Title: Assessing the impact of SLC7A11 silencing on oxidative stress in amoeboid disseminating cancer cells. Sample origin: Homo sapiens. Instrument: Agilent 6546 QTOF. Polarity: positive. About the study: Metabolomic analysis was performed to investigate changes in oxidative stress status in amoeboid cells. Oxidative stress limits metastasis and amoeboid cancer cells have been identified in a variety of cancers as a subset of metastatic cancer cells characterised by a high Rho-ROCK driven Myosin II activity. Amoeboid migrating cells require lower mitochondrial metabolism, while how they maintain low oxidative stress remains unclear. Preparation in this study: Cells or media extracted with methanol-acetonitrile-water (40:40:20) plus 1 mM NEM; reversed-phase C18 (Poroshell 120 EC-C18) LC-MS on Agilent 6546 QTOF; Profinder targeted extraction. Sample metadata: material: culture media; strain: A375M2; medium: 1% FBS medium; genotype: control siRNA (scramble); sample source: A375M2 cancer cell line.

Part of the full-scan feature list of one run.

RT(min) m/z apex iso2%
3.94 292.006 1.2e4 -
3.94 162.058 8.8e3 -
3.94 175.118 8.4e3 -
3.94 387.103 7.6e3 -
3.94 113.029 6.6e3 -
3.96 156.032 2.6e4 -
3.96 409.085 7.6e3 -
3.98 140.067 1.2e4 -
3.99 375.959 9.2e3 -
3.99 339.988 7.6e3 -
3.99 264.897 7.3e3 -
4.03 242.915 1.3e4 -
4.03 353.977 1.1e4 -
4.03 567.040 6.9e3 -
4.04 176.038 2.7e4 -
4.04 331.995 1.1e4 -
4.04 142.017 7.3e3 -
4.06 220.934 1.4e4 -
4.09 922.003 7.8e3 -
4.09 236.899 7.5e3 -
4.11 218.938 8.9e3 -
4.13 158.960 3.2e4 -
4.13 214.917 1.9e4 -
4.13 196.907 1.2e4 -
4.13 246.933 6.8e3 -
4.14 100.021 3.0e4 -
4.14 146.026 2.7e4 -
4.14 257.977 1.1e4 -
4.14 176.970 1.0e4 -
4.14 192.031 7.7e3 -
4.14 118.920 6.5e3 -
4.16 316.123 4.3e4 -
4.16 310.106 1.1e4 -
4.16 110.975 1.0e4 -
4.16 198.952 1.0e4 -
4.16 366.084 8.7e3 -
4.16 100.990 8.2e3 -
4.16 310.115 7.8e3 -
4.18 118.085 3.1e4 -
4.18 199.106 2.7e4 -
4.18 685.108 2.3e4 -
4.18 362.195 1.9e4 -
4.18 167.091 1.5e4 -
4.18 569.180 1.3e4 -
4.18 112.050 9.0e3 -
4.18 502.132 8.5e3 -
4.18 116.070 8.1e3 -
4.18 344.103 6.6e3 -
4.18 219.016 6.4e3 -
4.19 281.123 4.8e4 -
4.19 181.096 4.5e4 -
4.19 286.174 3.4e4 -
4.19 235.117 2.7e4 -
4.19 258.143 2.5e4 -
4.19 204.122 2.2e4 -
4.19 254.148 1.3e4 -
4.19 143.081 1.2e4 -
4.19 352.160 9.1e3 -
4.19 262.127 9.0e3 -
4.19 679.187 8.5e3 -
4.19 147.112 8.3e3 -
4.19 543.311 7.8e3 -
4.19 912.292 7.3e3 -
4.19 603.151 7.3e3 -
4.19 112.075 7.2e3 -
4.19 227.138 7.0e3 -
4.19 665.123 6.9e3 -
4.19 559.138 6.6e3 -
4.19 158.116 6.3e3 -
4.19 110.095 6.2e3 -
4.21 890.315 3.6e4 19
4.21 105.000 7.9e3 -
4.21 274.091 6.5e3 -
4.23 1259.300 3.8e4 32
4.23 150.056 2.6e4 -
4.23 1281.277 1.1e4 39
4.23 1237.820 9.8e3 -
4.23 1236.317 9.7e3 -
4.23 1248.309 9.0e3 -
4.24 361.080 5.0e4 11
4.24 104.052 4.3e4 8
4.24 180.035 3.6e4 -
4.24 541.128 3.4e4 10
4.24 229.153 2.9e4 -
4.24 231.042 1.9e4 -
4.24 640.143 1.6e4 -
4.24 423.006 1.1e4 -
4.24 199.070 1.1e4 -
4.24 616.158 9.3e3 -
4.24 1275.262 8.3e3 -
4.24 165.025 8.0e3 -
4.24 849.135 7.2e3 -
4.24 473.097 6.7e3 -
4.26 107.072 4.5e4 -
4.26 105.044 3.9e4 -
4.26 137.046 3.6e4 -
4.26 412.086 3.4e4 -
4.26 311.093 3.3e4 -
4.26 182.051 3.0e4 -
4.26 360.022 2.8e4 -
4.26 122.059 2.7e4 -
4.26 215.015 2.7e4 -
4.26 108.044 1.9e4 -
4.26 817.106 1.6e4 31
4.26 679.093 1.5e4 -
4.26 238.023 1.5e4 -
4.26 473.088 1.4e4 -
4.26 795.125 1.3e4 -
4.26 344.044 1.2e4 -
4.26 109.051 1.2e4 -
4.26 664.127 1.1e4 -
4.26 246.045 9.3e3 -
4.26 309.077 8.5e3 -
4.26 133.053 8.2e3 -
4.26 142.031 7.8e3 -
4.26 871.113 7.7e3 -
4.26 248.061 7.7e3 -
4.26 472.110 7.6e3 -
4.26 541.144 7.1e3 -
4.26 819.085 7.0e3 -
4.26 278.569 6.4e3 -
4.26 233.058 6.2e3 -
4.28 204.133 4.2e4 -
4.28 489.064 3.9e4 -
4.28 329.059 2.4e4 -
4.28 833.072 2.1e4 -
4.28 236.997 1.8e4 -
4.28 781.214 1.8e4 -
4.28 153.081 1.7e4 -
4.28 245.148 1.6e4 -
4.28 158.128 1.4e4 -
4.28 839.089 1.3e4 -
4.28 406.943 1.2e4 -
4.28 202.179 1.1e4 -
4.28 855.053 9.0e3 -
4.28 348.033 7.4e3 -
4.28 861.070 6.8e3 -
4.28 446.087 6.3e3 -
4.29 253.065 9.5e3 -
4.29 110.070 9.3e3 -
4.29 138.065 8.7e3 -
4.31 251.032 3.1e4 -
4.31 189.050 3.0e4 14
4.31 235.055 1.9e4 -
4.31 539.144 1.9e4 -
4.31 442.052 1.2e4 -
4.31 313.010 1.2e4 -
4.31 273.050 1.2e4 -
4.31 480.994 1.1e4 -
4.31 464.026 9.9e3 -
4.31 213.543 8.7e3 -
4.31 301.031 8.5e3 -
4.31 329.971 8.0e3 -
4.31 430.073 6.7e3 -
4.31 205.027 6.4e3 -
4.33 459.012 3.0e4 -
4.33 281.060 2.7e4 17
4.33 241.153 2.1e4 -
4.33 470.042 1.3e4 -
4.33 251.068 1.1e4 -
4.33 295.032 1.1e4 -
4.33 281.072 8.3e3 -
4.33 510.947 6.7e3 -
4.33 267.004 6.7e3 -
4.33 418.056 6.5e3 -
4.34 319.019 3.6e4 -
4.34 448.061 3.6e4 -
4.34 325.036 3.5e4 -
4.34 494.982 2.1e4 -
4.34 365.940 2.1e4 -
4.34 327.981 1.8e4 19
4.34 327.065 1.8e4 -
4.34 516.963 1.2e4 -
4.34 304.185 9.8e3 -
4.34 457.023 9.6e3 -
4.34 303.042 8.7e3 -
4.34 236.057 8.4e3 -
4.34 621.066 7.5e3 -
4.34 343.043 7.2e3 -
4.34 538.945 6.9e3 -
4.34 393.939 6.2e3 -
4.36 497.116 2.9e4 -
4.36 173.091 1.8e4 -
4.36 242.915 1.8e4 -
4.36 124.023 1.6e4 -
4.36 395.053 1.5e4 -
4.36 432.084 1.4e4 -
4.36 540.072 1.4e4 -
4.36 116.070 1.3e4 -
4.36 381.906 1.3e4 -
4.36 476.060 1.2e4 -
4.36 112.086 1.0e4 -
4.36 300.370 9.5e3 -
4.36 387.922 9.2e3 -
4.36 106.013 8.9e3 -
4.36 168.004 8.5e3 -
4.36 519.921 7.7e3 -
4.36 144.047 6.8e3 -
4.36 319.032 6.6e3 -
4.36 168.999 6.5e3 -
4.36 535.062 6.4e3 -
4.38 158.091 3.3e4 -
4.38 390.056 2.6e4 -
4.38 122.070 1.9e4 -
4.38 352.097 1.7e4 32
4.38 204.089 1.6e4 -
4.38 224.101 1.4e4 -
4.38 401.006 1.3e4 -
4.38 541.079 1.2e4 -
4.38 104.106 1.2e4 -
4.38 303.172 1.1e4 -
4.38 374.079 1.0e4 -
4.38 396.072 9.2e3 -
4.38 214.001 8.1e3 -
4.38 422.989 6.9e3 -
4.39 281.988 3.0e4 -
4.39 239.032 2.9e4 -
4.39 175.118 2.2e4 -
4.39 100.039 1.3e4 -
4.39 127.086 1.2e4 -
4.39 156.092 1.0e4 -
4.39 188.002 1.0e4 -
4.39 198.024 9.8e3 -
4.39 248.052 7.9e3 -
4.39 482.066 7.6e3 -
4.39 170.029 7.6e3 -
4.39 152.018 7.3e3 -
4.41 439.111 2.4e4 -
4.41 436.977 1.8e4 -
4.41 174.110 1.8e4 -
4.41 127.050 1.1e4 -
4.41 452.943 1.0e4 -
4.41 399.018 8.9e3 -
4.41 461.093 8.2e3 -
4.41 258.027 7.0e3 -
4.41 423.133 6.6e3 -
4.43 258.143 3.3e4 -
4.43 256.175 3.1e4 -
4.43 344.128 2.4e4 -
4.43 213.122 1.2e4 -
4.43 458.958 8.8e3 -
4.43 169.132 8.5e3 -
4.43 114.102 7.9e3 -
4.44 197.127 4.5e4 -
4.44 237.133 4.3e4 -
4.44 353.024 1.2e4 -
4.44 254.159 9.6e3 -
4.44 282.154 9.3e3 -
4.44 599.322 8.2e3 -
4.44 304.136 8.1e3 -
4.44 538.190 7.9e3 -
4.44 110.059 6.8e3 -
4.46 284.141 1.3e4 -
4.48 142.085 1.3e4 -
4.48 514.074 1.3e4 -
4.49 333.009 7.9e3 -
4.49 198.130 6.2e3 -
4.51 452.104 1.2e4 -
4.56 152.946 6.9e3 -
4.59 158.968 7.9e3 -
4.61 140.949 1.4e4 -
4.68 176.970 4.7e4 -
4.74 246.933 1.2e4 -
4.79 148.991 1.4e4 -
4.79 230.889 6.7e3 -
4.81 394.979 1.0e4 -
4.81 242.977 9.8e3 -
4.81 117.930 7.6e3 -
4.83 326.917 7.0e3 -
4.86 126.936 1.2e4 -
4.86 588.821 6.9e3 -
4.89 167.091 6.7e3 -
4.89 396.885 6.5e3 -
4.94 342.895 2.0e4 -
4.96 362.194 4.6e4 -
4.96 490.120 2.9e4 -
4.96 440.139 1.6e4 -
4.96 512.102 1.2e4 -
4.96 591.161 1.0e4 -
4.96 139.086 6.8e3 -
4.98 398.873 9.6e3 -
4.98 232.099 9.5e3 -
4.98 482.952 8.8e3 -
4.98 262.127 7.2e3 -
4.98 269.051 6.5e3 -
4.98 203.101 6.2e3 -
4.99 128.985 5.0e4 -
4.99 157.096 3.4e4 -
4.99 239.032 1.1e4 -
4.99 429.028 9.5e3 38
4.99 100.075 7.4e3 -
4.99 642.949 7.0e3 -
4.99 420.855 6.9e3 -
5.01 275.060 3.3e4 -
5.01 258.143 3.2e4 -
5.01 143.081 2.9e4 -
5.01 100.990 2.5e4 -
5.01 281.123 2.5e4 -
5.01 326.928 2.2e4 -
5.01 219.016 2.0e4 -
5.01 466.987 1.8e4 -
5.01 167.080 1.7e4 -
5.01 376.891 1.6e4 -
5.01 468.130 1.2e4 -
5.01 200.928 1.2e4 -
5.01 620.969 1.0e4 -
5.01 173.011 1.0e4 -
5.01 488.969 8.6e3 -
5.01 132.065 7.9e3 -
5.01 174.990 7.4e3 -
5.01 440.859 7.2e3 -
5.01 328.906 6.5e3 -
5.03 220.934 4.5e4 -
5.03 110.975 4.4e4 -
5.03 128.070 4.3e4 -
5.03 445.006 3.7e4 6
5.03 304.948 3.0e4 -
5.03 412.861 2.9e4 -
5.03 213.086 2.3e4 -
5.03 290.959 1.8e4 -
5.03 434.843 1.5e4 -
5.03 566.842 1.2e4 -
5.03 262.964 1.0e4 -
5.03 414.838 9.8e3 -
5.03 610.804 9.5e3 -
5.03 218.888 8.8e3 -
5.03 450.809 8.0e3 -
5.03 588.822 7.9e3 -
5.03 115.086 7.7e3 -
5.03 252.142 6.2e3 -
5.04 236.899 3.6e4 -
5.04 267.143 2.3e4 -
5.04 288.970 1.5e4 28
5.04 286.174 1.5e4 -
5.04 202.923 1.4e4 -
5.04 374.903 1.4e4 36
5.04 348.912 1.4e4 -
5.04 113.008 1.2e4 -
5.04 203.051 1.1e4 -
5.04 135.002 9.7e3 -
5.04 456.825 9.4e3 -
5.04 240.998 9.4e3 -
5.04 139.023 8.6e3 -
5.04 112.038 7.1e3 -
5.04 220.944 7.1e3 -
5.04 258.880 7.0e3 -
5.04 310.952 6.7e3 -
5.06 218.938 4.7e4 -
5.06 372.870 8.4e3 -
5.06 310.058 6.4e3 -
5.08 235.117 1.2e4 -
5.13 150.055 4.6e4 -
5.13 374.912 8.5e3 -
5.14 220.035 6.4e3 -
5.16 204.122 3.5e4 -
5.16 226.043 1.3e4 -
5.16 122.059 1.1e4 -
5.19 486.068 1.4e4 -
5.21 181.096 3.2e4 -
5.21 130.085 2.5e4 -
5.21 138.064 1.3e4 -
5.23 294.141 2.6e4 -
5.23 417.971 1.3e4 -
5.23 110.069 7.0e3 -
5.23 662.031 6.7e3 -
5.24 204.062 3.9e4 -
5.24 254.148 1.2e4 -
5.24 433.937 8.6e3 -
5.24 147.112 7.6e3 -
5.26 112.075 6.3e3 -
5.28 104.052 3.9e4 -
5.28 102.054 2.7e4 -
5.28 401.099 1.1e4 -
5.28 571.952 9.4e3 -
5.29 380.012 9.2e3 -
5.29 363.967 7.2e3 -
5.31 104.057 1.0e4 -
5.34 266.032 6.6e3 -
5.36 101.038 1.0e4 -
5.38 220.027 1.6e4 -
5.38 258.107 1.5e4 -
5.38 121.071 1.1e4 -
5.38 382.001 8.6e3 -
5.38 577.062 6.5e3 -
5.39 117.056 3.1e4 -
5.39 112.050 2.0e4 -
5.39 135.067 1.4e4 -
5.39 280.088 1.3e4 -
5.39 138.081 1.1e4 -
5.39 199.070 9.8e3 -
5.41 296.020 1.1e4 -
5.41 107.055 9.0e3 -
5.43 254.052 2.1e4 -
5.44 251.056 1.1e4 -
5.44 449.989 9.9e3 -
5.44 541.051 8.0e3 -
5.44 118.072 7.1e3 -
5.44 679.875 6.1e3 -
5.46 465.966 4.1e4 11
5.46 433.129 1.8e4 -
